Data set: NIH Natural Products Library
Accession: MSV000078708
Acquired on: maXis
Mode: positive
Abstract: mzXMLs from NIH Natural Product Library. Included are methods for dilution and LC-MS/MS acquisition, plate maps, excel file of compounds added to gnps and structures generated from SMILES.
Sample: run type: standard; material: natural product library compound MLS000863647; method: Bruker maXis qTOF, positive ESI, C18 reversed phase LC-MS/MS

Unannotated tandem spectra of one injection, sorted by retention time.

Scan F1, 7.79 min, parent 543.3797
112.053 151
118.906 120
156.918 114
196.915 112
219.011 120
232.961 145
257.099 140
323.149 126
329.112 112
422.340 117
434.459 170
498.413 117
499.831 120
543.384 999

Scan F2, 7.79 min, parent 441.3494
109.094 557
153.055 999
217.107 269
260.972 480
304.146 883
335.687 346
372.164 691
396.299 787
426.362 346
434.136 500
438.230 691
438.297 634
439.314 596
439.502 538

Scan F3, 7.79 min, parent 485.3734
97.101 382
138.022 588
143.946 558
177.100 529
199.131 455
226.976 411
268.198 749
282.069 602
297.806 411
302.984 999
315.079 617
361.184 441
427.308 573
482.279 485

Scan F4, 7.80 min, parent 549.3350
161.061 662
179.072 999
185.075 554
225.889 518
237.764 530
298.350 530
377.199 602
379.189 541
437.203 530
439.236 686
487.309 566
518.319 578
546.380 578
547.383 903

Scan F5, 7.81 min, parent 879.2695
116.053 118
172.116 294
173.120 83
226.954 75
283.267 55
286.036 84
288.035 82
471.103 999
472.107 164
473.101 399
474.104 94
475.099 66
537.402 65
539.404 55

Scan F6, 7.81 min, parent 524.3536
160.796 189
165.131 170
184.889 238
252.876 144
283.271 140
292.166 163
341.702 163
347.161 170
351.226 170
353.228 148
388.128 129
445.392 136
522.604 276
524.360 999

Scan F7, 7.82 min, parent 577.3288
168.942 632
177.004 329
222.958 386
223.086 373
229.140 297
240.957 999
242.963 841
244.966 316
273.165 297
283.257 322
409.148 715
410.149 379
441.223 310
575.416 512

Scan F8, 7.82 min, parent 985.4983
116.053 121
124.111 85
172.117 585
249.013 90
288.042 133
387.128 92
419.221 87
471.024 111
471.104 999
472.110 237
473.106 332
474.102 107
475.099 128
537.397 109

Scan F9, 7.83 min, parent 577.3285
107.964 412
168.941 999
241.959 431
242.954 898
243.973 403
260.982 394
411.152 605
440.224 385
450.282 412
465.243 440
489.733 376
558.001 440
575.800 449
577.332 926

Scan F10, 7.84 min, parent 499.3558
117.953 384
158.963 999
161.016 494
172.111 450
184.859 571
184.882 505
223.092 384
243.047 417
251.150 527
275.271 395
369.225 428
459.338 428
496.331 461
497.352 845

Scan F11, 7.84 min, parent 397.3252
107.970 999
195.185 847
200.983 955
329.250 282
350.138 934
357.442 586
393.321 434
395.269 521

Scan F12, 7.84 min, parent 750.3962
148.124 190
187.028 184
226.955 217
252.877 177
387.196 170
507.219 184
537.432 197
565.307 173
693.350 207
696.339 197
709.375 999
710.379 336
711.382 754
747.579 200

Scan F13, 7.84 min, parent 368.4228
100.079 165
165.124 193
184.089 161
184.888 297
186.889 132
248.985 154
250.117 154
256.857 143
267.237 125
274.249 132
324.322 118
336.143 118
353.165 150
368.427 999

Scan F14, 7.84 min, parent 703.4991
156.136 706
158.967 911
166.089 793
202.907 720
280.167 852
359.141 779
400.311 750
447.322 735
479.255 823
499.845 706
505.132 690
591.379 999
592.410 690
670.497 750

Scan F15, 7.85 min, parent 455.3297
132.997 795
134.971 772
171.008 999
172.995 886
240.281 726
266.330 658
271.153 726
315.150 636
413.284 636
420.751 681
425.192 795
430.119 954
437.343 840
453.426 681

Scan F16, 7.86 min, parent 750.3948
344.766 120
379.906 125
504.314 125
693.339 156
694.361 182
695.350 151
704.283 143
709.382 999
709.506 128
710.382 579
711.386 607
712.384 156
748.462 125
748.534 184

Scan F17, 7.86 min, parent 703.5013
133.981 138
158.964 292
184.889 161
221.137 145
329.246 168
390.295 148
408.974 161
481.296 148
507.313 138
583.414 151
591.382 151
661.458 161
691.998 161
703.512 999

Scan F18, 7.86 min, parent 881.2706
116.053 150
172.116 604
265.967 132
282.942 129
284.038 118
371.160 122
377.076 120
378.248 113
471.105 999
472.108 280
473.104 585
474.100 139
537.400 146
603.862 148

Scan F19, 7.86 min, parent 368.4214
103.961 100
178.089 115
184.886 265
187.908 118
265.127 106
279.112 121
306.347 109
308.095 96
324.326 100
360.126 81
368.425 999

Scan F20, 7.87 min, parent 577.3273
130.155 346
168.935 288
170.933 295
240.961 999
242.960 532
331.119 282
340.360 314
397.230 307
409.145 384
411.150 461
573.848 307
574.706 352
575.422 519
575.480 301

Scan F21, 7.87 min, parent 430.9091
102.098 184
150.093 257
151.964 194
181.956 199
185.894 209
227.946 184
240.905 257
240.951 145
243.063 145
311.291 999
312.290 184
321.249 189
429.324 204
429.339 238

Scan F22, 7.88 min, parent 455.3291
134.987 330
180.039 458
184.889 467
214.143 467
245.094 504
282.079 339
288.128 568
289.221 321
317.220 348
401.271 312
411.264 321
423.224 412
452.526 312
455.335 999

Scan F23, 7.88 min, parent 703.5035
210.140 185
243.942 140
431.275 188
510.811 159
537.393 234
587.150 178
591.377 217
591.398 211
591.469 149
592.396 146
637.694 143
700.337 143
701.494 308
703.510 999

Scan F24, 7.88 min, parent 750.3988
129.984 184
181.047 217
230.997 194
281.104 200
388.208 200
408.737 184
447.137 174
655.363 170
666.499 194
693.356 368
709.375 999
710.377 571
711.374 565
712.378 314

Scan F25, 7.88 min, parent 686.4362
128.956 419
140.963 379
172.098 419
173.082 999
177.020 362
265.960 459
371.166 362
443.299 395
537.391 580
537.474 395
571.847 370
615.582 370
621.419 387
659.601 387

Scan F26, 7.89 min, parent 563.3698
135.001 783
140.146 866
156.141 783
158.969 816
177.103 749
226.952 766
283.281 932
309.207 999
435.464 982
519.303 783
531.731 799
560.392 965
560.422 766
561.392 916

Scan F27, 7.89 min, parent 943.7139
158.963 999
161.132 451
163.040 433
175.130 486
264.945 389
305.898 407
362.957 433
411.151 469
490.822 407
537.400 469
538.392 469
538.435 433
719.483 389
831.570 504

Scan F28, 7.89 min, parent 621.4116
172.127 192
191.064 200
224.949 219
240.962 354
241.966 245
242.960 298
245.084 181
273.169 189
314.189 185
411.142 253
579.339 305
618.654 219
619.442 283
621.420 999

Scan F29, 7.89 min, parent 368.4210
96.133 408
198.222 224
219.987 999
243.026 612
270.805 204
324.339 755
326.187 184
366.225 632

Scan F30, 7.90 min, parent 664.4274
144.078 86
226.950 186
283.270 128
311.294 239
355.131 86
411.147 86
513.373 92
551.354 88
576.024 100
661.453 166
661.498 140
662.427 128
662.496 111
664.437 999

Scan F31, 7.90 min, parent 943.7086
184.883 167
226.950 631
243.939 205
276.174 205
342.018 228
440.930 160
449.877 179
527.220 201
592.026 175
628.704 194
719.466 304
721.478 186
831.599 182
943.703 999

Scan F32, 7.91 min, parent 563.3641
158.963 377
161.066 308
163.113 268
179.069 480
197.081 514
236.137 371
322.853 285
357.145 303
448.265 400
449.272 502
473.286 314
503.330 519
518.840 280
561.390 999

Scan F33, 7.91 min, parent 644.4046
177.118 112
223.095 116
234.153 152
246.154 109
320.187 129
371.157 118
422.185 120
586.432 145
587.435 154
619.064 138
640.526 116
642.421 999
642.684 120
644.413 221

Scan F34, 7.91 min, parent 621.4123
186.946 360
240.962 829
242.958 679
311.291 462
313.181 408
339.161 367
409.137 455
453.269 380
577.333 483
578.334 415
618.314 557
618.426 421
619.415 442
619.450 999

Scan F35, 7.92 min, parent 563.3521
147.043 309
151.076 440
161.061 440
167.074 315
179.072 554
184.893 489
197.081 999
239.096 423
391.210 521
451.229 402
503.334 652
505.339 483
560.390 814
561.390 597

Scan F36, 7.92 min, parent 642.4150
116.047 119
144.075 115
145.073 128
172.122 132
283.261 138
300.126 128
311.296 331
312.287 158
434.302 132
477.311 164
548.307 134
584.396 158
640.612 119
642.421 999

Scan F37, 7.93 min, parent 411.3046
109.098 358
119.090 358
172.111 999
197.047 294
211.099 526
231.027 526
231.109 389
244.959 168
247.918 431
348.323 231
371.164 473
374.348 431
409.260 358
411.308 347

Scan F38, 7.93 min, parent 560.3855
105.076 333
151.078 448
179.072 527
197.079 805
279.086 333
391.202 363
443.651 363
446.262 497
447.247 351
448.270 478
451.239 478
503.337 388
558.374 999
558.412 412

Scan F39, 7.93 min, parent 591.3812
182.894 569
184.891 941
185.122 592
243.131 604
249.302 557
281.297 557
310.338 592
389.211 523
471.353 534
479.254 929
479.302 569
525.293 523
589.414 999
589.868 511

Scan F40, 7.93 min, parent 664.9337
113.854 345
158.969 482
166.091 279
174.122 285
199.094 297
247.242 327
283.273 422
289.207 285
311.295 607
537.386 321
661.465 369
662.364 285
662.391 410
664.938 999

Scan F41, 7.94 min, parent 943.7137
137.896 240
141.055 240
184.891 250
226.957 428
242.923 255
243.939 250
349.275 264
397.242 437
538.402 360
607.360 322
794.399 226
831.604 461
833.585 259
943.708 999

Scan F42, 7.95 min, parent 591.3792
106.953 290
184.881 221
285.072 231
309.322 217
479.262 246
515.409 202
525.307 212
543.466 217
546.371 217
560.189 251
567.008 300
589.383 399
589.440 792
591.386 999

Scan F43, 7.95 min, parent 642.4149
153.119 353
160.075 367
231.169 426
250.145 382
255.234 514
283.261 433
284.270 999
477.320 536
532.291 397
534.276 419
548.931 397
586.409 360
598.898 382
607.889 514

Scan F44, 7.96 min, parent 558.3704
102.048 300
213.116 246
216.106 212
217.940 212
281.103 217
287.159 266
334.120 231
384.341 241
446.249 999
448.266 236
471.327 261
527.517 261
554.377 221
558.378 797

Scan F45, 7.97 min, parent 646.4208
188.141 194
189.129 197
234.154 262
280.154 264
389.207 199
414.269 179
472.281 194
474.282 184
530.364 174
586.413 426
587.413 199
590.398 167
642.943 257
646.427 999

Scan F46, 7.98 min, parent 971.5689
253.157 288
538.392 288
857.444 405
858.455 576
859.442 435
869.516 300
870.512 335
896.479 294
897.508 964
898.504 999
899.525 270
938.598 517
939.603 417
971.583 300

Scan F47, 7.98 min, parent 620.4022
184.895 165
240.955 193
280.157 278
284.850 172
409.144 169
419.314 169
527.421 200
579.334 176
583.509 190
617.423 172
617.467 179
618.428 165
618.481 211
620.410 999

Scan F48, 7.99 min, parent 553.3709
107.970 274
135.117 322
156.104 242
175.114 247
179.092 263
229.155 301
283.270 269
298.344 306
299.350 236
550.630 978
551.346 526
551.399 387
551.626 333
553.379 999

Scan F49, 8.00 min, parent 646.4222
96.135 312
159.082 335
178.964 307
183.085 301
281.162 471
372.191 307
477.335 301
576.399 340
586.389 539
590.402 301
598.430 284
642.934 465
643.607 290
646.425 999

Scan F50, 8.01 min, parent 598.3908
158.965 62
284.276 61
296.153 61
329.246 58
365.220 61
387.183 59
431.692 67
435.231 62
505.328 61
505.361 84
507.353 68
508.366 78
595.374 84
598.395 999

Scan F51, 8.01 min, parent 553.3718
117.961 349
163.114 301
174.130 278
185.886 278
254.073 278
284.279 272
296.327 260
298.347 597
332.889 337
441.218 272
443.282 266
550.635 999
551.337 284
551.624 816

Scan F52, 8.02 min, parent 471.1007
116.054 419
117.046 169
125.058 146
135.043 130
150.095 152
153.058 328
169.165 146
172.114 999
174.122 156
184.890 276
184.983 165
244.978 162
252.882 165
311.124 133

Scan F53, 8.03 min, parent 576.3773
155.185 44
218.893 44
221.143 49
289.180 48
296.903 51
371.162 121
409.151 47
463.341 67
529.228 44
557.789 56
568.012 47
573.280 58
573.410 60
576.383 999

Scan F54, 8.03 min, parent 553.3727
116.069 254
158.965 290
168.940 243
200.949 238
229.837 259
236.128 233
287.142 243
334.973 331
358.157 300
391.280 367
539.395 269
550.628 999
551.356 409
551.638 336

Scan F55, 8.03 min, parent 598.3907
150.977 135
184.894 138
213.186 160
225.110 150
229.942 150
236.933 169
311.284 135
512.332 156
581.247 160
595.356 196
595.455 135
596.375 253
596.414 178
598.394 999

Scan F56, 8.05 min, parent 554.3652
182.832 102
216.099 104
217.022 102
241.118 115
303.157 110
374.186 104
391.272 201
453.281 104
457.316 108
461.308 104
472.884 102
480.030 112
552.352 154
554.372 999

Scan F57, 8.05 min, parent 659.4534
107.073 401
130.000 401
223.148 598
269.153 744
270.153 467
288.135 372
291.129 372
334.126 634
375.196 540
465.330 911
547.339 744
578.445 481
599.441 999
600.447 620

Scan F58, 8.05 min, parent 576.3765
134.089 232
170.961 237
174.159 227
175.061 273
184.893 227
200.868 283
263.160 227
371.165 268
375.207 273
527.937 304
573.417 360
574.437 268
574.550 355
576.383 999

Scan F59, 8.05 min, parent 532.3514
98.967 92
129.982 117
135.004 106
156.990 134
158.969 92
177.116 119
217.163 110
239.123 112
268.273 99
485.325 92
486.448 97
529.384 150
530.393 125
532.358 999

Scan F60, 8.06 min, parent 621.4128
128.952 140
132.990 166
136.913 179
209.880 188
284.813 144
297.285 153
360.851 140
409.155 137
540.334 175
619.402 182
619.443 140
619.619 160
619.901 191
621.420 999

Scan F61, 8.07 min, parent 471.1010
98.098 163
116.055 310
153.050 157
172.117 999
183.123 130
224.127 130
250.095 195
286.038 121
295.951 121
305.134 177
361.185 124
361.198 133
375.921 130
469.414 127

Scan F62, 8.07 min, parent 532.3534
113.130 98
123.116 189
133.084 116
139.107 111
175.135 116
203.860 98
243.945 169
318.795 160
342.268 109
491.333 118
495.300 514
500.900 107
529.385 185
532.358 999

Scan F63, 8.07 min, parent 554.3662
144.080 268
162.126 257
177.113 237
182.897 221
183.047 226
190.121 252
296.266 221
303.136 221
305.160 242
387.132 262
391.285 242
551.631 458
552.602 247
554.368 999

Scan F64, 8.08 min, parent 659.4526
146.106 611
184.890 999
229.113 588
249.148 729
269.147 788
269.212 658
292.151 893
320.865 729
434.231 693
465.346 717
578.464 705
599.439 717
600.432 682
601.472 623

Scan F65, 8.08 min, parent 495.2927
108.079 999
136.079 524
156.141 474
158.960 599
172.108 500
180.103 612
181.967 624
189.020 487
233.213 512
325.124 500
361.884 474
413.285 624
433.203 537
493.311 487

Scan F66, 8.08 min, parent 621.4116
102.096 212
138.856 195
158.969 199
209.958 216
242.960 542
251.147 199
294.959 207
358.358 199
409.151 394
413.267 300
612.077 199
619.402 449
619.901 220
621.419 999

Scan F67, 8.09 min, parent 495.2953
108.082 121
109.075 56
147.087 55
184.886 68
220.067 54
226.955 68
246.148 74
253.756 61
254.962 66
290.766 63
352.115 55
399.212 55
493.315 67
495.299 999

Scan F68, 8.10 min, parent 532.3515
105.001 190
106.998 187
107.960 161
238.133 179
303.969 187
413.278 179
414.385 172
436.777 230
463.234 165
482.388 260
495.305 999
495.374 209
529.382 271
529.414 300

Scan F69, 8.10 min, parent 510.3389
122.095 724
123.095 709
124.087 343
135.001 381
170.083 389
172.113 336
200.124 458
334.824 359
347.825 359
356.287 343
372.195 336
414.329 313
508.308 328
510.340 999

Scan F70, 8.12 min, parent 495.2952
109.082 120
140.142 105
158.984 107
179.020 120
218.876 122
230.069 125
300.805 105
306.807 127
353.333 112
372.172 122
389.199 115
428.939 110
493.311 115
495.299 999

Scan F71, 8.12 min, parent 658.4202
145.069 519
152.109 416
228.139 539
246.151 735
247.134 426
256.136 421
274.143 700
292.152 999
293.153 382
310.165 607
374.165 744
426.260 460
486.289 509
598.405 637

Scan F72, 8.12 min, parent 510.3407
123.087 735
140.040 811
156.069 792
172.113 848
181.079 905
200.856 848
243.830 679
254.276 773
302.150 716
310.307 697
333.198 735
372.176 660
507.421 679
508.333 999

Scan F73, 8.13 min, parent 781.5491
107.970 108
138.823 98
189.018 248
279.162 172
291.887 184
301.146 272
368.388 110
391.283 855
391.362 112
393.292 164
413.267 999
414.273 324
627.442 106
778.542 134

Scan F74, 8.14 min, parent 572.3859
147.120 111
174.131 100
202.123 396
220.137 182
230.118 138
248.129 353
249.130 132
266.140 170
288.120 111
400.246 195
460.269 342
512.371 231
513.370 105
572.390 999

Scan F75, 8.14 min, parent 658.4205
95.998 337
201.132 638
215.243 325
228.138 704
246.154 547
247.154 554
265.951 481
274.141 391
292.157 999
314.138 674
456.840 361
547.299 415
598.404 433
599.421 415

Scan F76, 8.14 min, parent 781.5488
107.073 182
122.095 175
225.154 161
226.947 292
295.007 155
301.146 237
318.860 199
351.133 192
391.283 779
392.285 213
393.281 161
413.266 999
414.266 292
779.509 209

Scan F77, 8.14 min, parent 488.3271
97.105 599
102.100 671
107.968 614
133.084 671
177.066 599
184.889 599
219.073 699
242.840 599
246.167 585
278.800 671
282.819 685
343.268 557
451.183 599
486.349 999

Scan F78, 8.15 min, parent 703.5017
100.020 309
117.877 299
144.080 333
168.111 220
181.962 264
226.948 284
294.990 240
355.192 225
468.286 215
518.270 245
591.373 460
699.959 250
700.478 260
703.512 999

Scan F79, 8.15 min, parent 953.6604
129.989 555
158.964 610
226.954 999
265.963 596
269.112 666
270.972 638
391.281 583
412.852 583
594.242 638
594.645 624
624.644 596
715.046 624
896.853 652
897.026 610

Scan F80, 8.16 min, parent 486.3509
100.119 214
129.987 286
147.111 220
168.995 242
170.117 247
184.892 220
262.104 555
314.041 236
335.196 242
374.229 999
377.899 242
438.185 258
459.038 220
469.027 214

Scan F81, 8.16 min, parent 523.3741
113.018 322
126.091 280
135.126 315
234.989 274
262.108 308
329.145 267
329.326 280
336.169 280
356.085 349
385.175 308
432.235 280
481.285 999
482.297 356
523.379 609

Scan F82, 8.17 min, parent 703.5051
137.870 529
158.963 975
169.077 554
283.267 662
417.227 746
531.272 614
566.922 517
573.696 517
590.637 517
591.382 999
592.384 710
644.406 542
655.666 602
701.462 794

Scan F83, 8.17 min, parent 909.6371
129.993 125
158.967 110
226.951 333
227.968 103
255.226 101
361.056 141
376.326 112
523.402 270
537.391 112
543.378 110
639.419 105
661.136 105
905.643 105
909.647 999

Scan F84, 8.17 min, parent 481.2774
132.859 220
165.067 205
177.108 195
178.092 220
179.913 277
191.122 236
269.879 266
287.149 271
301.130 190
350.053 251
410.074 195
410.211 241
413.272 210
481.284 999

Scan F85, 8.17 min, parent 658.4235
180.967 488
184.890 766
228.141 833
245.954 488
264.168 566
317.908 544
345.195 488
374.227 577
475.281 533
486.379 544
514.375 500
531.456 710
656.418 721
658.426 999

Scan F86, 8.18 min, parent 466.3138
110.992 754
116.054 666
149.136 929
150.088 911
153.026 666
172.119 859
187.106 789
188.981 894
194.112 789
295.072 719
301.064 683
405.284 999
425.282 946
466.320 736

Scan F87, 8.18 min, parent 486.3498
118.999 217
172.137 179
186.000 175
205.127 160
244.090 179
262.112 206
263.112 179
352.167 191
374.229 999
375.229 366
395.329 175
448.995 164
483.538 191
483.967 164

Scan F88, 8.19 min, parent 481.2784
121.099 589
123.045 589
148.117 628
167.018 577
171.800 807
172.987 679
184.886 602
195.123 640
200.961 717
222.109 628
265.059 577
278.085 666
392.193 589
481.281 999

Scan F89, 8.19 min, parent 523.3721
139.048 255
184.887 239
194.133 260
204.022 245
249.960 265
252.876 255
263.082 250
324.787 317
369.216 791
374.749 260
397.449 250
481.283 999
484.306 317
523.372 312

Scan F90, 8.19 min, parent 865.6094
138.066 76
175.040 75
186.889 73
243.013 94
311.289 76
503.250 73
515.572 75
537.391 80
555.367 73
573.233 95
581.876 70
853.555 81
861.248 83
865.620 999

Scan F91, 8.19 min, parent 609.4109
122.095 360
184.888 403
255.234 317
284.263 296
364.186 206
415.379 193
426.211 232
441.245 197
506.578 193
524.254 236
606.397 519
606.414 532
606.894 313
609.413 999
